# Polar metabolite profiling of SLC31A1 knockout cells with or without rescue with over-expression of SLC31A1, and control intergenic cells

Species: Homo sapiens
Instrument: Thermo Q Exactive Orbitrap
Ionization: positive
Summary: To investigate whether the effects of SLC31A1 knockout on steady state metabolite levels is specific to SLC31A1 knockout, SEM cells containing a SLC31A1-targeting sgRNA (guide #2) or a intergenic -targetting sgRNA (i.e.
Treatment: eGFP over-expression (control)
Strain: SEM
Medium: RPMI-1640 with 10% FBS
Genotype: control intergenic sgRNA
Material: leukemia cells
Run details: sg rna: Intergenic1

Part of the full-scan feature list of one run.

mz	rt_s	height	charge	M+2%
130.062	334	1.5e5	-	-
179.056	335	8.6e5	-	-
139.124	335	5.4e5	-	-
148.060	335	5.2e5	-	-
139.114	335	4.8e5	-	-
208.064	335	4.5e5	-	-
174.112	335	4.3e5	-	-
148.097	335	3.8e5	-	-
120.044	335	2.8e5	-	-
111.059	335	2.7e5	-	-
139.112	335	2.7e5	-	-
201.123	335	2.6e5	-	-
124.039	335	2.6e5	-	-
103.039	335	2.2e5	-	-
214.071	335	2.1e5	-	-
139.163	335	1.9e5	-	-
135.066	335	1.6e5	-	-
131.081	337	1.7e6	1	-
209.092	337	1.6e6	1	-
434.935	337	1.0e6	1	17
180.145	337	8.9e5	-	-
133.099	337	7.4e5	-	-
180.077	337	7.3e5	-	-
233.915	337	5.7e5	-	-
91.107	337	5.3e5	-	-
235.913	337	4.7e5	-	-
373.169	337	4.0e5	-	-
213.087	337	3.9e5	-	-
132.092	337	3.8e5	-	-
189.095	337	3.4e5	-	-
144.102	337	3.1e5	-	-
136.076	337	2.4e5	-	-
186.087	337	2.3e5	-	-
102.066	337	2.2e5	-	-
269.124	337	2.1e5	-	-
245.077	337	1.8e5	-	-
100.039	337	1.8e5	-	-
520.509	337	1.7e5	-	-
152.034	337	1.6e5	-	-
173.128	339	1.9e6	1	-
289.137	339	1.3e6	-	-
217.097	339	5.8e5	-	-
132.108	339	5.6e5	-	-
192.065	339	4.3e5	-	-
459.975	339	3.1e5	-	-
132.111	339	2.0e5	-	-
139.075	339	2.0e5	-	-
144.081	339	1.9e5	-	-
206.103	339	1.6e5	-	-
79.029	339	1.6e5	-	-
132.065	340	2.6e5	-	-
132.090	340	2.1e5	-	-
98.071	342	1.0e6	-	-
139.050	342	9.4e5	-	-
199.180	342	9.3e5	-	-
201.052	342	4.9e5	-	-
746.569	342	3.2e5	-	-
332.146	342	2.2e5	-	-
839.915	342	1.8e5	-	-
768.554	342	1.8e5	-	-
383.218	342	1.6e5	-	-
186.168	342	1.5e5	-	-
134.117	343	1.3e6	-	-
836.916	343	1.3e6	1	-
301.049	343	1.1e6	-	-
76.076	343	7.6e5	-	-
125.082	343	5.3e5	-	-
142.086	343	4.7e5	-	-
734.569	343	4.5e5	-	-
852.889	343	4.3e5	-	-
227.139	343	3.7e5	-	-
175.086	343	3.5e5	-	-
301.137	343	2.4e5	-	-
450.934	343	2.3e5	-	-
253.028	343	2.3e5	-	-
194.105	343	2.2e5	-	-
142.097	343	2.2e5	-	-
236.076	343	2.1e5	-	-
117.066	343	2.1e5	-	-
133.072	343	2.0e5	-	-
243.207	343	1.8e5	-	-
193.159	343	1.7e5	-	-
193.981	343	1.6e5	-	-
130.065	343	1.5e5	-	-
125.071	345	1.3e6	-	-
197.056	345	2.1e5	-	-
85.028	345	1.9e5	-	-
156.077	345	1.9e5	-	-
230.066	345	1.7e5	-	-
90.091	345	1.7e5	-	-
266.088	347	7.4e5	-	-
169.061	347	6.5e5	-	-
311.118	347	6.1e5	-	-
134.081	347	3.3e5	-	-
112.112	347	3.0e5	-	-
811.604	347	2.4e5	-	-
812.615	347	2.0e5	-	-
205.119	347	1.7e5	-	-
154.086	347	1.6e5	-	-
760.585	348	2.4e6	1	-
234.077	348	1.8e6	1	-
185.165	348	1.3e6	-	-
217.118	348	1.1e6	-	-
789.620	348	9.7e5	1	-
186.076	348	6.0e5	-	-
630.049	348	3.4e5	-	-
838.914	348	3.3e5	-	-
813.684	348	2.7e5	-	-
158.064	348	2.6e5	-	-
154.044	348	1.6e5	-	-
441.946	348	1.6e5	-	-
138.055	348	1.5e5	-	-
732.554	350	6.0e5	-	-
99.055	350	4.9e5	-	-
300.120	350	4.3e5	-	-
163.079	350	3.7e5	-	-
158.081	350	2.5e5	-	-
704.578	350	2.4e5	-	-
400.244	350	2.3e5	-	-
759.573	350	2.1e5	-	-
466.907	350	1.7e5	-	-
129.139	350	1.6e5	-	-
395.151	350	1.5e5	-	-
240.142	351	3.8e5	-	-
116.107	351	3.3e5	-	-
284.099	351	2.6e5	-	-
233.113	351	1.7e5	-	-
208.170	351	1.7e5	-	-
144.077	351	1.6e5	-	-
103.050	353	2.4e5	-	-
193.155	353	2.0e5	-	-
774.601	353	2.0e5	1	-
368.316	353	1.8e5	-	-
97.040	353	1.6e5	-	-
96.044	353	1.5e5	-	-
132.096	354	1.4e6	-	-
118.092	354	1.1e6	-	-
130.086	354	9.4e5	-	-
127.061	354	5.2e5	-	-
762.596	354	4.8e5	1	-
244.191	354	4.4e5	-	-
132.061	354	4.2e5	-	-
158.045	354	3.5e5	-	-
132.064	354	2.2e5	-	-
118.100	354	1.9e5	-	-
225.123	354	1.6e5	-	-
106.086	356	1.3e6	-	-
786.601	356	1.2e6	1	-
118.119	356	8.8e5	-	-
118.051	356	7.7e5	-	-
168.090	356	6.8e5	-	-
118.078	356	5.6e5	-	-
703.575	356	4.8e5	-	-
123.040	356	4.6e5	-	-
138.122	356	4.6e5	-	-
86.094	356	4.1e5	-	-
810.600	356	4.0e5	-	-
119.093	356	3.5e5	-	-
164.067	356	3.4e5	-	-
200.103	356	2.9e5	-	-
232.101	356	2.9e5	-	-
145.049	356	2.8e5	-	-
126.091	356	2.3e5	-	-
746.605	356	2.1e5	-	-
230.139	356	2.0e5	-	-
86.118	356	1.6e5	-	-
788.616	358	2.0e6	-	-
118.080	358	1.4e6	-	-
127.073	358	1.3e6	-	-
154.061	358	9.2e5	-	-
804.943	358	3.9e5	-	-
758.569	358	3.6e5	-	-
217.107	358	2.1e5	-	-
87.093	358	2.1e5	-	-
132.112	358	2.0e5	-	-
394.353	358	1.7e5	-	-
337.260	358	1.5e5	-	-
118.052	359	1.1e6	-	-
118.093	359	1.0e6	-	-
102.055	359	4.9e5	-	-
250.051	359	3.8e5	-	-
132.110	359	3.6e5	-	-
733.557	359	3.2e5	-	-
80.049	359	2.7e5	-	-
784.585	359	2.4e5	-	-
118.070	359	2.2e5	-	-
228.123	359	2.2e5	-	-
706.538	359	2.0e5	-	-
814.631	359	1.8e5	-	-
118.061	359	1.5e5	-	-
119.083	361	1.7e6	1	-
132.106	361	9.6e5	-	-
118.098	361	3.5e5	-	-
132.143	361	3.0e5	-	-
74.087	361	2.7e5	-	-
112.039	361	2.3e5	-	-
216.098	361	1.9e5	-	-
115.086	361	1.7e5	-	-
107.060	361	1.6e5	-	-
137.065	361	1.6e5	-	-
774.636	361	1.6e5	-	-
167.081	361	1.5e5	-	-
217.082	362	1.4e6	-	-
370.233	362	6.9e5	1	-
140.068	362	2.8e5	-	-
377.251	362	2.2e5	-	-
517.421	362	2.0e5	-	-
109.076	362	1.9e5	-	-
782.568	362	1.8e5	-	-
82.065	362	1.7e5	-	-
137.112	362	1.6e5	-	-
184.060	362	1.5e5	-	-
132.097	364	1.5e6	-	-
235.165	364	1.4e6	-	-
118.120	364	1.1e6	-	-
118.101	364	6.8e5	-	-
118.094	364	6.2e5	-	-
408.972	364	6.0e5	-	-
132.119	364	2.1e5	-	-
735.573	364	2.0e5	-	-
437.146	364	1.9e5	-	-
115.075	364	1.5e5	-	-
142.159	366	1.4e6	1	-
118.096	366	4.9e5	-	-
118.077	366	4.7e5	-	-
354.337	366	3.7e5	-	-
118.075	366	3.7e5	-	-
392.288	366	2.3e5	-	-
118.104	366	2.2e5	-	-
680.480	366	1.9e5	-	-
102.128	367	8.5e5	-	-
136.097	367	3.2e5	-	-
150.065	367	3.2e5	-	-
254.175	367	2.3e5	-	-
438.379	369	1.9e5	-	-
150.102	369	1.8e5	-	-
145.097	369	1.5e5	-	-
526.432	370	1.6e5	-	-
310.201	370	1.6e5	-	-
482.405	370	1.5e5	-	-
136.062	372	2.4e6	-	-
90.066	372	1.7e6	-	-
146.060	372	4.9e5	-	-
365.207	372	2.3e5	-	-
178.108	372	1.8e5	-	-
663.454	372	1.7e5	-	-
134.070	372	1.7e5	-	-
415.211	372	1.6e5	-	-
226.180	374	7.5e5	-	-
102.066	374	4.5e5	-	-
171.028	374	4.0e5	-	-
159.068	374	3.7e5	-	-
237.196	374	3.3e5	-	-
151.057	374	2.9e5	-	-
260.124	374	2.2e5	-	-
193.159	374	2.0e5	-	-
156.138	374	1.8e5	-	-
239.139	375	2.2e6	-	-
130.159	375	2.2e6	-	-
217.104	375	1.5e6	-	-
178.122	375	4.8e5	-	-
229.199	375	4.0e5	-	-
255.060	375	3.0e5	-	-
114.066	375	3.0e5	-	-
808.584	375	2.5e5	-	-
269.099	375	2.4e5	-	-
211.169	375	2.2e5	-	-
73.040	375	1.9e5	-	-
218.066	375	1.8e5	-	-
270.120	375	1.7e5	-	-
214.099	375	1.7e5	-	-
156.051	375	1.7e5	-	-
383.218	375	1.6e5	-	-
239.086	377	2.5e6	1	-
146.060	377	8.8e5	-	-
352.321	377	5.9e5	-	-
313.176	377	3.2e5	-	-
193.133	377	2.9e5	-	-
173.136	377	2.1e5	-	-
276.196	377	1.6e5	-	-
157.072	378	7.4e5	-	-
144.081	378	4.7e5	-	-
214.180	378	3.3e5	-	-
158.076	378	2.7e5	-	-
118.129	378	1.8e5	-	-
145.072	380	1.9e6	1	-
182.092	380	1.1e6	-	-
159.091	380	5.8e5	-	-
118.065	380	5.5e5	-	-
228.098	380	4.9e5	-	-
132.081	380	3.5e5	-	-
87.026	380	1.8e5	-	-
159.130	380	1.8e5	-	-
186.149	380	1.7e5	-	-
205.108	380	1.6e5	-	-
156.081	380	1.5e5	-	-
161.083	380	1.5e5	-	-
164.092	381	1.9e6	1	-
100.112	381	1.6e6	-	-
118.118	381	9.2e5	-	-
183.076	381	8.1e5	-	-
159.069	381	5.9e5	-	-
162.129	381	5.5e5	-	-
156.065	381	4.5e5	-	-
118.128	381	3.5e5	-	-
196.100	381	3.5e5	-	-
118.157	381	2.6e5	-	-
201.038	381	1.9e5	-	-
185.064	383	2.2e6	-	-
282.120	383	6.8e5	-	-
155.075	383	4.6e5	-	-
116.045	383	2.8e5	-	-
173.056	383	2.6e5	-	-
112.063	383	2.1e5	-	-
170.060	383	2.1e5	-	-
199.105	383	1.8e5	-	-
205.087	383	1.7e5	-	-
154.122	383	1.7e5	-	-
163.082	383	1.7e5	-	-
161.133	383	1.5e5	-	-
136.062	385	2.4e6	-	-
155.069	385	2.1e6	-	-
74.096	385	2.1e6	-	-
172.071	385	1.6e6	-	-
311.118	385	8.5e5	-	-
137.045	385	8.1e5	-	-
107.065	385	6.1e5	-	-
118.126	385	6.0e5	-	-
171.149	385	3.2e5	-	-
151.058	385	3.1e5	-	-
218.102	385	3.1e5	-	-
328.186	385	2.6e5	-	-
139.073	385	1.8e5	-	-
111.059	385	1.7e5	-	-
157.078	385	1.7e5	-	-
212.128	385	1.6e5	-	-
195.076	385	1.5e5	-	-
158.068	386	2.4e6	-	-
140.044	386	6.9e5	-	-
184.073	386	5.4e5	-	-
563.026	386	4.2e5	-	-
289.137	386	3.4e5	-	-
150.052	386	3.4e5	-	-
156.067	386	3.4e5	-	-
456.917	386	2.9e5	-	-
142.097	388	5.7e5	-	-
243.206	388	1.9e5	-	-
138.076	389	4.2e5	-	-
113.107	391	1.7e6	-	-
174.033	391	2.0e5	-	-
72.044	393	2.3e6	-	-
74.096	393	2.1e6	-	-
218.175	393	4.8e5	-	-
121.069	393	3.4e5	-	-
220.099	393	1.5e5	-	-
150.112	394	1.0e6	-	-
103.058	394	4.9e5	-	-
159.082	394	4.9e5	-	-
159.085	394	3.1e5	-	-
230.102	394	3.0e5	-	-
264.129	394	2.7e5	-	-
141.073	394	2.3e5	-	-
336.326	394	2.2e5	-	-
157.170	394	2.0e5	-	-
95.060	396	7.7e5	-	-
119.081	396	6.3e5	-	-
160.074	396	6.3e5	-	-
254.102	396	4.1e5	-	-
185.073	396	3.0e5	-	-
233.149	396	2.4e5	-	-
159.071	397	7.0e5	-	-
170.117	397	6.8e5	1	-
289.120	397	2.4e5	-	-
91.052	397	2.0e5	-	-
262.025	397	1.8e5	-	-
117.102	397	1.8e5	-	-
113.107	399	2.4e6	1	-
186.160	399	9.5e5	1	-
159.070	399	5.9e5	-	-
141.060	399	4.8e5	-	-
195.088	399	4.7e5	-	-
142.063	399	4.6e5	-	-
164.082	399	3.8e5	-	-
141.071	399	3.5e5	-	-
237.053	399	3.4e5	-	-
159.023	399	1.7e5	-	-
130.061	399	1.7e5	-	-
141.021	399	1.6e5	-	-
294.054	401	5.2e5	-	-
263.050	401	4.1e5	-	-
236.149	401	4.1e5	-	-
200.164	401	3.1e5	-	-
128.953	401	2.1e5	-	-
284.099	401	2.1e5	-	-
200.997	401	1.9e5	-	-
166.107	401	1.7e5	-	-
182.067	402	5.3e5	-	-
204.134	402	4.9e5	-	-
102.091	402	2.9e5	-	-
225.123	404	1.9e5	-	-
